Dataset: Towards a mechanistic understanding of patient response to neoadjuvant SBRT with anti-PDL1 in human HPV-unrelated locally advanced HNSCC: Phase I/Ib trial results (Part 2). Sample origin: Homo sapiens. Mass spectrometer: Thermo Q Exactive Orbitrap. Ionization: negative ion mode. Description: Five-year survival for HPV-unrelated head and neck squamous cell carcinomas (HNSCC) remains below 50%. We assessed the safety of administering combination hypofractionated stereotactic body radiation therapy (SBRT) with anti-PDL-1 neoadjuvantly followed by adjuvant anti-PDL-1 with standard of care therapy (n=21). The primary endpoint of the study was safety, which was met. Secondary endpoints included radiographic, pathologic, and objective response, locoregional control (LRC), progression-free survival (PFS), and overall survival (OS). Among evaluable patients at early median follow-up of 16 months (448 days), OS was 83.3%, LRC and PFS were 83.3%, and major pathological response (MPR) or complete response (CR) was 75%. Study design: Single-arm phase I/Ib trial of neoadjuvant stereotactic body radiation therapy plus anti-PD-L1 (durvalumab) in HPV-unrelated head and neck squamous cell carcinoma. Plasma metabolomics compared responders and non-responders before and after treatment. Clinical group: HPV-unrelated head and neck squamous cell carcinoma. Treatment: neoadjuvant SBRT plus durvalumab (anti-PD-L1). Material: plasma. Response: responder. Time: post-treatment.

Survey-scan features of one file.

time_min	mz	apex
0.72	276.992	2.8e6
0.72	358.995	2.5e6
0.72	344.979	1.6e6
0.72	440.998	1.4e6
0.72	426.982	1.0e6
0.72	508.985	7.4e5
0.72	605.004	5.1e5
0.72	590.988	4.9e5
0.72	412.967	4.8e5
0.72	494.970	4.7e5
0.72	576.973	3.5e5
0.72	97.039	3.3e5
0.72	672.992	3.3e5
0.72	658.976	2.6e5
0.72	388.984	2.3e5
0.76	262.976	1.4e6
0.76	330.963	7.9e5
0.76	480.954	2.7e5
0.76	112.984	9.8e6
0.76	248.960	9.6e5
0.76	316.948	4.3e5
0.76	398.951	2.9e5
0.77	180.972	7.8e5
0.77	331.000	2.6e5
0.77	316.984	3.1e5
0.78	302.969	3.8e5
0.78	234.982	2.3e5
0.78	181.009	2.3e5
0.79	203.092	5.2e6
0.79	99.005	7.9e5
0.79	271.080	4.3e5
0.79	166.993	3.7e5
0.79	187.097	3.4e5
0.79	83.049	3.0e5
0.79	288.953	2.9e5
0.79	300.953	2.7e5
0.79	220.965	2.6e5
0.79	354.925	2.4e5
0.80	84.989	8.6e5
0.80	152.977	5.3e5
0.80	286.937	4.1e5
0.81	218.949	9.5e5
0.81	190.954	7.9e5
0.81	258.942	4.0e5
0.81	232.965	4.0e5
0.81	256.927	2.4e5
0.83	162.959	6.4e5
0.83	228.931	3.7e5
0.84	188.938	2.6e5
0.87	100.998	4.2e5
0.88	135.030	1.7e6
0.88	180.066	5.3e5
0.89	130.086	2.1e6
0.94	232.028	3.9e6
0.94	134.893	8.5e5
0.94	94.979	2.9e5
0.94	75.007	2.9e5
0.94	136.890	2.7e5
0.96	188.038	1.2e6
0.96	233.031	3.5e5
0.98	140.070	2.4e5
1.03	398.849	3.8e5
1.04	126.904	2.3e7
1.04	440.860	1.5e6
1.04	568.772	1.3e6
1.04	680.750	4.0e5
1.04	526.761	3.7e5
1.05	380.714	6.1e5
1.05	172.993	2.4e5
1.12	146.960	6.6e5
1.12	160.976	2.7e5
1.23	129.054	4.3e5
1.24	92.024	2.6e5
1.34	203.092	2.1e6
1.36	164.071	7.6e5
1.65	74.023	2.5e5
1.67	103.013	1.2e6
1.67	68.013	4.5e5
1.67	115.050	4.4e5
1.67	98.023	3.7e5
1.67	113.034	3.7e5
1.67	86.023	2.9e5
1.67	85.003	2.6e5
1.70	174.955	1.8e6
1.70	188.971	1.1e6
1.73	83.024	2.0e6
1.73	121.028	1.3e6
1.73	263.104	5.9e5
1.73	137.023	2.3e5
1.73	207.059	4.7e7
1.73	172.990	1.2e7
1.73	331.140	4.8e6
1.73	203.082	4.5e6
1.73	165.065	5.6e5
1.73	719.194	5.1e5
1.73	109.039	4.4e5
1.73	82.028	3.1e5
1.74	348.102	5.8e7
1.74	304.112	1.4e7
1.74	697.212	8.2e6
1.74	212.002	4.6e6
1.74	224.061	3.0e6
1.74	580.233	2.3e6
1.74	83.049	8.6e5
1.74	238.077	4.1e5
1.74	729.238	4.0e5
1.74	448.027	4.0e5
1.74	384.079	3.8e5
1.74	348.603	3.3e5
1.74	225.059	3.1e5
1.74	277.581	2.7e5
1.74	270.125	2.4e5
1.74	208.058	2.3e5
1.74	179.056	2.1e6
1.74	380.128	1.9e6
1.74	463.255	6.9e5
1.74	309.101	6.1e5
1.74	215.128	5.1e5
1.74	369.155	4.7e5
1.74	225.069	3.1e5
1.74	153.018	2.9e5
1.74	602.215	2.6e5
1.75	359.171	6.1e6
1.75	311.666	2.5e6
1.75	254.623	1.1e6
1.75	312.823	9.1e5
1.75	179.081	7.8e5
1.75	230.997	7.2e5
1.75	261.134	7.1e5
1.75	624.339	5.5e5
1.75	256.155	3.3e5
1.75	178.066	3.2e5
1.75	374.118	2.6e5
1.75	233.075	2.3e5
1.75	294.055	3.1e6
1.75	116.927	1.4e6
1.75	168.988	1.1e6
1.75	263.628	9.0e5
1.75	157.086	6.3e5
1.75	212.979	4.9e5
1.75	187.006	3.7e5
1.75	270.171	3.4e5
1.75	91.029	3.2e5
1.75	185.074	2.7e5
1.75	124.050	2.3e5
1.76	112.984	7.8e5
1.76	171.102	6.4e5
1.76	280.622	3.9e5
1.77	255.631	1.4e6
1.77	115.075	3.9e5
1.77	206.942	3.6e5
1.77	353.160	1.2e7
1.77	245.048	2.3e6
1.77	203.128	4.7e5
1.77	177.127	2.4e5
1.78	231.123	2.6e8
1.78	463.255	4.7e6
1.78	83.049	2.0e6
1.78	273.080	1.5e6
1.78	485.237	1.2e6
1.78	267.100	1.1e6
1.78	127.039	4.2e5
1.78	81.033	4.1e5
1.78	289.082	4.0e5
1.78	71.048	3.9e5
1.78	375.097	3.8e5
1.78	269.097	3.7e5
1.78	733.333	3.5e5
1.78	547.207	3.3e5
1.79	246.950	1.9e7
1.79	471.208	1.5e6
1.79	299.111	1.3e6
1.79	361.081	7.3e5
1.79	221.081	4.5e5
1.79	243.123	4.4e5
1.79	443.156	3.6e5
1.79	202.987	1.1e6
1.79	275.054	8.0e5
1.79	217.002	6.6e5
1.79	159.102	5.9e5
1.80	239.077	5.5e6
1.80	174.955	1.6e6
1.80	188.971	1.4e6
1.80	299.044	6.2e5
1.80	214.144	4.8e5
1.80	240.077	3.6e5
1.80	285.083	3.6e6
1.80	299.099	1.4e6
1.80	185.117	7.8e5
1.80	91.029	2.4e5
1.81	294.055	3.8e6
1.81	367.158	1.6e6
1.81	343.140	2.7e5
1.82	179.081	1.7e6
1.82	207.102	7.9e5
1.82	381.153	5.6e5
1.82	360.102	2.9e5
1.82	359.171	2.2e7
1.82	369.174	1.4e6
1.83	241.087	5.4e6
1.83	245.139	4.3e5
1.83	156.011	8.4e5
1.83	134.893	4.7e5
1.84	252.044	1.4e7
1.84	228.160	1.2e6
1.84	448.307	7.4e5
1.84	277.051	2.7e5
1.85	389.182	3.7e6
1.85	540.330	1.0e6
1.85	173.117	9.2e5
1.85	554.346	4.6e5
1.85	227.128	3.1e5
1.85	215.128	2.8e5
1.88	221.121	1.6e6
1.88	229.144	4.4e5
1.88	241.144	2.8e5
1.88	144.044	1.1e6
1.88	207.105	6.1e5
1.88	568.362	5.3e5
1.88	582.377	2.5e5
1.89	242.176	5.7e6
1.91	417.213	4.9e6
1.91	151.039	3.7e5
1.92	277.184	5.8e5
1.92	344.107	4.7e5
1.93	265.148	2.7e6
1.93	545.260	1.0e6
1.93	297.153	6.2e5
1.93	273.171	5.9e5
1.93	187.133	3.1e5
1.93	619.289	2.8e5
1.94	201.113	2.5e5
1.95	243.160	1.2e6
1.95	291.200	3.1e5
1.95	311.169	1.2e6
1.96	540.330	2.3e6
1.96	267.124	8.2e5
1.97	554.346	1.9e6
1.97	329.233	4.3e5
1.98	325.184	9.7e5
1.98	445.244	6.7e5
1.98	165.091	3.3e5
1.98	293.179	2.7e5
1.99	573.291	9.4e5
2.00	339.200	4.0e5
2.01	293.176	3.1e5
2.01	566.346	2.9e5
2.03	143.106	1.4e6
2.13	157.122	7.4e5
2.17	103.016	4.3e5
2.18	163.025	4.1e5
2.18	150.030	2.4e5
2.20	99.018	1.2e6
2.20	100.998	8.8e5
2.20	97.003	5.3e5
2.21	171.138	3.9e5
2.22	69.008	5.6e5
2.22	107.011	5.0e5
2.22	94.003	4.7e5
2.22	106.003	2.6e5
2.22	132.030	2.3e5
2.23	90.008	3.1e6
2.23	92.024	2.2e6
2.23	120.019	2.2e6
2.23	93.008	1.8e6
2.23	108.019	1.7e6
2.23	122.035	1.6e6
2.23	117.019	1.3e6
2.23	65.013	1.3e6
2.23	118.003	8.8e5
2.23	104.024	7.3e5
2.23	66.008	7.1e5
2.23	132.019	6.8e5
2.23	102.008	5.5e5
2.23	80.000	5.5e5
2.23	130.027	4.8e5
2.23	89.013	4.7e5
2.23	95.024	4.3e5
2.23	107.024	4.3e5
2.23	65.997	3.9e5
2.23	121.027	3.5e5
2.23	119.024	3.4e5
2.23	171.030	3.3e5
2.23	136.014	3.2e5
2.23	119.035	3.1e5
2.23	110.035	3.0e5
2.23	136.050	2.9e5
2.23	109.003	2.6e5
2.23	123.019	2.3e5
2.23	82.016	2.3e5
2.23	118.040	7.4e5
2.23	177.127	3.7e5
2.24	98.011	4.1e5
2.25	143.035	1.0e6
2.25	158.046	6.0e5
2.25	144.043	4.0e5
2.25	197.057	3.6e5
2.25	196.062	2.5e5
2.25	200.057	2.4e5
2.25	195.042	2.4e5
2.25	209.057	2.3e5
2.27	131.035	3.7e6
2.27	147.030	2.8e6
2.27	124.014	1.7e6
2.27	145.051	1.4e6
2.27	116.024	1.3e6
2.27	141.019	1.2e6
2.27	157.051	1.0e6
2.27	170.046	1.0e6
2.27	159.030	9.9e5
2.27	134.035	9.8e5
2.27	145.014	9.3e5
2.27	174.041	7.6e5
2.27	156.030	7.4e5
2.27	133.014	7.1e5
2.27	161.046	6.7e5
2.27	155.035	6.6e5
2.27	142.015	5.9e5
2.27	172.062	5.3e5
2.27	123.030	4.9e5
2.27	186.041	4.9e5
2.27	168.030	4.7e5
2.27	172.025	4.6e5
2.27	184.062	4.5e5
2.27	135.030	4.5e5
2.27	173.046	4.4e5
2.27	103.016	4.2e5
2.27	146.035	4.2e5
2.27	146.046	4.0e5
2.27	149.046	3.8e5
2.27	188.057	3.5e5
2.27	144.030	3.1e5
2.27	198.041	3.0e5
2.27	138.030	3.0e5
2.27	184.025	2.8e5
2.27	121.014	2.8e5
2.27	213.052	2.7e5
2.27	183.041	2.5e5
2.27	160.025	2.5e5
2.27	166.015	2.5e5
2.27	158.035	2.4e5
2.27	157.014	2.4e5
2.27	169.051	2.3e5
2.27	167.035	2.3e5
2.28	144.019	5.3e5
2.28	182.046	5.1e5
2.28	128.011	2.8e5
2.28	142.040	2.6e5
2.31	107.035	1.3e6
2.34	103.016	2.7e5
2.39	103.016	3.1e5
2.39	199.169	9.7e5
2.43	225.185	4.6e5
2.52	389.309	1.6e6
2.52	375.293	8.1e5
2.52	213.185	2.4e5
2.54	277.217	2.3e6
2.55	327.233	3.0e5
2.66	303.233	4.1e5
2.67	227.201	2.8e6
2.71	253.217	3.0e6
2.78	279.232	2.0e7
2.78	559.473	4.1e5
2.78	609.528	2.6e5
2.81	241.217	2.3e5
2.87	241.217	4.9e5
2.91	267.233	3.7e5
2.98	103.016	2.8e5
3.05	103.016	2.8e5
3.09	301.238	2.9e5
3.10	255.232	2.5e7
3.10	511.473	7.4e5
3.10	585.528	3.3e5
3.12	103.016	2.7e5
3.13	281.248	2.4e7
3.13	563.504	7.5e5
3.13	327.254	2.3e5
3.16	103.016	3.4e5
3.17	375.293	4.9e5
3.26	390.312	2.9e5
3.27	155.035	7.1e5
3.27	161.046	5.7e5
3.27	144.019	4.7e5
3.27	173.046	4.2e5
3.27	146.035	3.9e5
3.27	107.024	3.5e5
3.27	94.003	3.5e5
3.27	119.024	3.1e5
3.27	198.041	2.9e5
3.27	169.051	2.9e5
3.27	171.030	2.6e5
3.27	167.035	2.5e5
3.27	108.019	1.3e6
3.27	102.008	4.6e5
3.27	69.008	4.2e5
3.27	123.030	3.3e5
3.28	90.008	2.9e6
3.28	92.024	2.1e6
3.28	93.008	1.4e6
3.28	65.013	1.3e6
